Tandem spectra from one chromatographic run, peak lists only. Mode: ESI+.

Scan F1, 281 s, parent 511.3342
+++ [> 50 %]: 365.2679 165.0344 139.0503
++ [15–50 %]: 366.2704 347.2531
+ [≤ 15 %]: 511.3320 454.2694 427.2932 181.0668 166.0366 140.0522

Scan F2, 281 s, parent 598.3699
+++ [> 50 %]: 209.0665
+ [≤ 15 %]: 453.3130 452.3063 210.0712 122.0202

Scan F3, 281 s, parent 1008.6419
+++ [> 50 %]: 792.5265 721.4899 622.4174
++ [15–50 %]: 793.5334 722.4957 623.4197 551.3799 441.2379 370.1971 352.2728 271.1221 217.0941 200.0754
+ [≤ 15 %]: 794.5354 723.4979 624.4238 620.3528 605.3936 586.3154 552.3811 459.2528 458.2547 440.3417 423.3143 353.2784 353.1700 325.1750 324.2750

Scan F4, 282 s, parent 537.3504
+++ [> 50 %]: 391.2857 165.0340 139.0503
++ [15–50 %]: 392.2889
+ [≤ 15 %]: 537.3503 373.2741 181.0682 166.0372 140.0535

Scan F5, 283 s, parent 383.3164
+++ [> 50 %]: 130.0479 84.0328
++ [15–50 %]: 383.3181 147.0783 129.0632
+ [≤ 15 %]: 320.2830 237.1976 137.0347 131.0525 121.0601 110.0302 93.0230 85.0356

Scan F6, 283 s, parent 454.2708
+++ [> 50 %]: 454.2703
++ [15–50 %]: 308.2029
+ [≤ 15 %]: 414.2353 413.2475 394.2471 373.2117 371.2015 366.6784 359.1989 355.2036 311.2433 309.2077 299.0801 290.1910 280.2451 267.1744 243.1251 229.1298 222.9404 209.0663 198.1033 147.0026 123.0417 121.0618 120.0407 110.0290 86.0482 70.0149

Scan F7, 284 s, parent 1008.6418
+++ [> 50 %]: 792.5281 721.4904 622.4189
++ [15–50 %]: 793.5300 722.4944 623.4184 551.3740 441.2396 370.1961 352.2711 271.1244 217.0938 200.0744
+ [≤ 15 %]: 1005.5999 794.5322 624.4296 620.3486 592.3163 587.3337 586.3219 552.3785 458.2608 440.3458 424.2095 423.3151 353.1693 337.2244 324.2755

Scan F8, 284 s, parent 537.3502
+++ [> 50 %]: 391.2855 165.0341 139.0504
++ [15–50 %]: 392.2897
+ [≤ 15 %]: 537.3510 373.2756 181.0683 166.0380 140.0538

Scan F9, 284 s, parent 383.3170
+++ [> 50 %]: 130.0479 129.0630 84.0331
++ [15–50 %]: 383.3175 147.0787
+ [≤ 15 %]: 317.1529 299.1355 237.1965 148.0816 131.0507 121.0612 110.0310 95.0413

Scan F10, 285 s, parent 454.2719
+++ [> 50 %]: 454.2697
++ [15–50 %]: 308.2051
+ [≤ 15 %]: 413.2420 395.2431 394.2513 371.2087 371.1503 359.2090 353.1819 343.1863 311.2459 307.2110 299.2394 290.1948 289.1149 288.1423 287.1374 267.1730 259.1047 229.0955 209.0690 187.0267 165.0329 155.0481 147.0823 141.0275 140.0330 137.0342

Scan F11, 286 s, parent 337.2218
+++ [> 50 %]: 337.2216
+ [≤ 15 %]: 335.2069 319.2074 297.1615 292.9643 281.1278 277.1230 257.1184 239.1086 234.9326 232.0707 209.0207 195.0848 123.0152 116.9456 98.9306

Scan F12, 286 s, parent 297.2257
+++ [> 50 %]: 283.0126 119.0451
++ [15–50 %]: 284.0148 279.2136 266.9772 264.9998 261.2018 243.1855 225.0205 195.1457 145.0667 137.0587 135.0800 127.0743 109.0591 107.0442 95.0395 93.0244 91.0079 72.9951
+ [≤ 15 %]: 285.0058 281.0329 226.0197 149.0968 131.0468 123.0410 121.0619 117.0285

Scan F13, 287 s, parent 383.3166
+++ [> 50 %]: 130.0488 84.0332
++ [15–50 %]: 383.3180 317.1503 147.0785 129.0645
+ [≤ 15 %]: 381.2632 318.1549 299.1365 281.1227 275.1287 257.1224 243.0654 239.1098 225.0512 221.0584 159.0572 124.0048 116.9462 110.0298 107.0442 95.0453 85.0354 70.0129

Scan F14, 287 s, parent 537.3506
+++ [> 50 %]: 391.2859 165.0341 139.0504
++ [15–50 %]: 392.2898
+ [≤ 15 %]: 537.3489 373.2763 371.2002 255.0854 181.0662 166.0372 140.0536

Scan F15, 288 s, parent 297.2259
+++ [> 50 %]: 119.0454 91.0081
++ [15–50 %]: 195.1473 137.0597 135.0802 127.0729 121.0610 109.0591 107.0427 97.0205 95.0401 93.0237 81.0212
+ [≤ 15 %]: 283.0153 279.2112 266.9798 261.1999 243.1901 196.1488 159.0847 145.0655 135.0439 133.0633 131.0499 120.0478 117.0299 83.0383 79.0061

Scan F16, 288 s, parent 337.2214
+++ [> 50 %]: 337.2213
+ [≤ 15 %]: 335.2054 309.0970 292.9720 289.1146 245.0827 235.1108 163.0808 137.0664 135.0767 129.0663 121.0593 116.9451 110.0269 98.9314

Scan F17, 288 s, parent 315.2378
+++ [> 50 %]: 119.0454
++ [15–50 %]: 279.2137 261.2015 225.0184 195.1470 149.0243 137.0592 135.0799 127.0732 121.0618 109.0593 97.0201 95.0406 91.0087
+ [≤ 15 %]: 243.1902 233.2035 223.0383 173.1012 159.0847 145.0658 135.0431 133.0623 131.0464 107.0416 104.9920 93.0231 81.0209 79.0044

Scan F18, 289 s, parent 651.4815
+++ [> 50 %]: 337.2217
++ [15–50 %]: 338.2255
+ [≤ 15 %]: 339.2301 337.0924

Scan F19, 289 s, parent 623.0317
+++ [> 50 %]: 623.0311 540.0029
++ [15–50 %]: 558.0156 477.9814 209.0660
+ [≤ 15 %]: 559.0151 541.0061 478.9870 478.3242 475.9865 457.9773 455.9801 415.9654 413.9659 393.9602 351.9474 331.9403 289.9273 210.0713

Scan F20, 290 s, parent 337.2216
+++ [> 50 %]: 337.2219
+ [≤ 15 %]: 335.1994 319.2110 309.0995 292.9643 167.0360 134.9607 123.0419 110.0290 98.9293 70.0135

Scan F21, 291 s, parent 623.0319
+++ [> 50 %]: 623.0326 540.0025
++ [15–50 %]: 558.0151 477.9837 475.9883
+ [≤ 15 %]: 541.0082 457.9792 455.9837 415.9620 413.9699 393.9608 353.9439 351.9477 331.9402 290.9097 289.9238 209.0670

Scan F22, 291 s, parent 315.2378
+++ [> 50 %]: 225.0180 195.1469 127.0731 119.0455
++ [15–50 %]: 279.2143 261.2015 243.1873 159.0844 149.0242 145.0666 137.0581 135.0797 131.0476 121.0616 117.0290 109.0594 107.0434 104.9902 97.0192 95.0401 93.0244 91.0076 79.0057 70.0135
+ [≤ 15 %]: 223.0390 179.1135 155.1131 149.0604

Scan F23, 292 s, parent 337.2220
+++ [> 50 %]: 337.2206
+ [≤ 15 %]: 335.2083 310.1201 292.9700 235.0682 133.0646 116.9453 110.0295 104.9493

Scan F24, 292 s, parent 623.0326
+++ [> 50 %]: 623.0327 540.0028
++ [15–50 %]: 558.0148 477.9833 209.0668
+ [≤ 15 %]: 541.0057 475.9856 457.9768 455.9800 415.9644 413.9666 393.9608 353.9432 351.9474 331.9395 289.9259

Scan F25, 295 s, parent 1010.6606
+++ [> 50 %]: 794.5435 723.5049 624.4337
++ [15–50 %]: 795.5483 724.5073 625.4349 554.3975 553.3948 441.2387 370.1972 354.2884 271.1207 217.0941 200.0763
+ [≤ 15 %]: 796.5499 626.4381 586.3220 459.2495 458.2566 442.3572 425.3300 371.2022 355.2933 353.1689 342.1982 326.2903 299.1540 288.1386

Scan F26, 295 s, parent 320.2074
+++ [> 50 %]: 120.0409
+ [≤ 15 %]: 166.0541 131.0124 121.0446 107.0059 104.9503 84.0343

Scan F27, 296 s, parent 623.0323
+++ [> 50 %]: 623.0309 540.0027
++ [15–50 %]: 558.0131 477.9827 475.9862
+ [≤ 15 %]: 541.0060 457.9768 455.9816 415.9653 413.9685 395.9548 393.9617 353.9440 351.9447 331.9398 329.9426 289.9283

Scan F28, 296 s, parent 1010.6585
+++ [> 50 %]: 794.5450 723.5041 624.4316
++ [15–50 %]: 795.5499 724.5053 625.4420 553.3956 441.2399 370.1961 354.2867 326.2921 271.1208 217.0961
+ [≤ 15 %]: 796.5493 657.3506 626.4308 607.4034 586.3192 554.3935 459.2504 442.2317 425.3290 371.1974 355.2898 327.2928 325.1730 299.1535 200.0735

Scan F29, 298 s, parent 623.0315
+++ [> 50 %]: 623.0316 540.0023
++ [15–50 %]: 558.0143 477.9848
+ [≤ 15 %]: 541.0030 475.9887 457.9753 455.9806 415.9647 413.9672 393.9597 351.9508 331.9388 289.9245

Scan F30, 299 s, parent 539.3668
+++ [> 50 %]: 393.3015 165.0341 139.0503
++ [15–50 %]: 394.3043
+ [≤ 15 %]: 539.3674 376.2933 375.2909 181.0675 166.0365 140.0555

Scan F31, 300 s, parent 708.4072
+++ [> 50 %]: 412.2575 319.1117 162.0188
++ [15–50 %]: 708.4061 413.2672 365.1335 320.1143
+ [≤ 15 %]: 551.5001 551.3312 462.9980 439.2218 408.0701 337.0955 221.1036 199.0524 186.9679 163.0193

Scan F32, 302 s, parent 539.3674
+++ [> 50 %]: 393.3018 165.0349
++ [15–50 %]: 394.3050 139.0500
+ [≤ 15 %]: 539.3678 498.2727 497.2755 427.2427 395.3083 394.2626 376.2881 375.2953 337.0908 183.1203 166.0374 140.0480 126.0195

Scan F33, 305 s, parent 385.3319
+++ [> 50 %]: 130.0479 84.0330
++ [15–50 %]: 385.3315 201.0746 147.0785 129.0637
+ [≤ 15 %]: 366.2861 249.0805 222.9400 162.0662 159.0571 158.0509 130.0258 104.9488 101.0641 85.0374 81.0206

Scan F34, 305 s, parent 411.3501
+++ [> 50 %]: 130.0481 84.0327
++ [15–50 %]: 411.3483 147.0775
+ [≤ 15 %]: 371.1513 348.3131 345.1823 329.1869 202.9957 183.0452 166.0282 165.0424 157.0703 148.0835 131.0523 129.0645 123.0781 115.0450 85.0375

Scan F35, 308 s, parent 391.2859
+++ [> 50 %]: 139.0504
+ [≤ 15 %]: 391.2877 165.0337 140.0543 110.0197

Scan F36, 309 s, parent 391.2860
+++ [> 50 %]: 139.0506
++ [15–50 %]: 165.0344
+ [≤ 15 %]: 391.2876 140.0528 110.0173

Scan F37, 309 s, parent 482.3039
+++ [> 50 %]: 482.3051
++ [15–50 %]: 339.2750 336.2366
+ [≤ 15 %]: 441.2822 422.2769 343.2096 337.2390 318.2315 315.1698 295.1980 263.1727 209.0661 186.9683 128.9162 115.0468 104.9499

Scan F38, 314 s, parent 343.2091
+++ [> 50 %]: 343.2088
+ [≤ 15 %]: 325.1943 299.1306 281.1230 263.1753 262.9592 259.1076 196.0765 186.0804 163.0438 150.0554 136.0417 123.0422 122.0572 121.0623 110.0300 104.9917 104.9482

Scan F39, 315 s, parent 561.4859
+++ [> 50 %]: 561.4858
++ [15–50 %]: 391.3463
+ [≤ 15 %]: 544.4745 543.4759 491.4013 477.3916 463.3711 459.3826 405.3638 392.3515 377.3307 363.3085 343.2057 321.2625 308.2554 307.2479 293.2291 263.1768 251.1768 237.1631 221.2006 207.1859 165.1318 137.0948 123.0769 109.0583 95.0403 81.0202

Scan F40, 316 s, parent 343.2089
+++ [> 50 %]: 343.2103
+ [≤ 15 %]: 341.1827 325.2000 299.1379 282.2636 263.1779 214.0796 196.0734 178.0580 168.0692 154.0523 150.0581 145.0286 143.0176 141.0532 136.0394 123.0409 122.0577 120.0398 110.0275 108.0387 104.9904 95.0395

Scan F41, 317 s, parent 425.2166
+++ [> 50 %]: 341.1933
++ [15–50 %]: 343.2072 342.1953
+ [≤ 15 %]: 362.2567 344.2111

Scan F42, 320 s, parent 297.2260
+++ [> 50 %]: 125.0570
++ [15–50 %]: 279.2139 251.2159 181.1292 153.0933 135.0794 121.0610 109.0587 107.0425 97.0565 97.0200 95.0405 93.0241 81.0215 79.0050
+ [≤ 15 %]: 177.1321 163.1166 159.0841 149.0981 137.0951 133.0633 131.0486 126.0609 91.0082 83.0380 83.0008 69.0180 67.0018

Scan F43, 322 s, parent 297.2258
+++ [> 50 %]: 125.0573
++ [15–50 %]: 279.2134 251.2169 181.1284 135.0796 121.0610 109.0593 107.0427 95.0403 93.0237 83.0009 81.0210 79.0059
+ [≤ 15 %]: 282.2598 173.1014 167.1102 163.1160 153.0936 149.1004 137.0952 131.0473 126.0618 119.0460 111.0395 97.0551 97.0206 83.0376 69.0185

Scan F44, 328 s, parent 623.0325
+++ [> 50 %]: 623.0326 540.0027
++ [15–50 %]: 558.0159 477.9826 455.9789
+ [≤ 15 %]: 541.0088 478.9831 475.9860 457.9742 415.9632 413.9686 393.9610 353.9431 351.9457 331.9389 309.9338 289.9266

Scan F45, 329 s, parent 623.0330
+++ [> 50 %]: 623.0317 540.0031
++ [15–50 %]: 558.0135 477.9847
+ [≤ 15 %]: 541.0078 478.9888 475.9875 457.9823 455.9802 415.9627 413.9679 393.9607 351.9474 349.9514 331.9376 321.2261 289.9262

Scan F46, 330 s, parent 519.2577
+++ [> 50 %]: 519.2570
+ [≤ 15 %]: 517.3705 517.2935 467.2068 427.2242 419.2415 363.2454 363.1642 343.2087 341.1910 321.2219 307.0873 253.0517 251.0703 235.0379 227.1046 225.0479 223.0778 217.1105 207.0371 188.9422 186.9618 181.0221 133.9465 128.9126 110.0267 104.9503

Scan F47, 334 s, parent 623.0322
+++ [> 50 %]: 623.0308 540.0030
++ [15–50 %]: 558.0131 477.9826 475.9904 393.9625
+ [≤ 15 %]: 541.0040 457.9704 455.9817 415.9622 413.9709 351.9467 331.9394 322.2282 321.2248 289.9249

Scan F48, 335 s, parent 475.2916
+++ [> 50 %]: 363.1610 307.0936 251.0263
++ [15–50 %]: 364.1651 308.0967
+ [≤ 15 %]: 473.3444 419.2273 252.0286

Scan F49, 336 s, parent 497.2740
+++ [> 50 %]: 497.2734
++ [15–50 %]: 441.2100
+ [≤ 15 %]: 442.2139 385.1490 365.1671 344.2086 343.2101 337.0910 309.1061 186.9703 110.0265

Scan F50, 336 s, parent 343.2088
+++ [> 50 %]: 343.2091
+ [≤ 15 %]: 341.2543 104.9508

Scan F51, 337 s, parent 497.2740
+++ [> 50 %]: 497.2750
++ [15–50 %]: 441.2093
+ [≤ 15 %]: 495.2700 495.2325 442.2107 385.1460 344.2108 343.2069 337.0867 268.9805 229.1292 186.9691 128.9154 104.9475

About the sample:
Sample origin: Pseudomonas fluorescens
Mass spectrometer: impact HD
Medium: DSMZ medium 535
Extract: methanol
Strain: DSM 106121
Setting: growth temperature 28 C
Title: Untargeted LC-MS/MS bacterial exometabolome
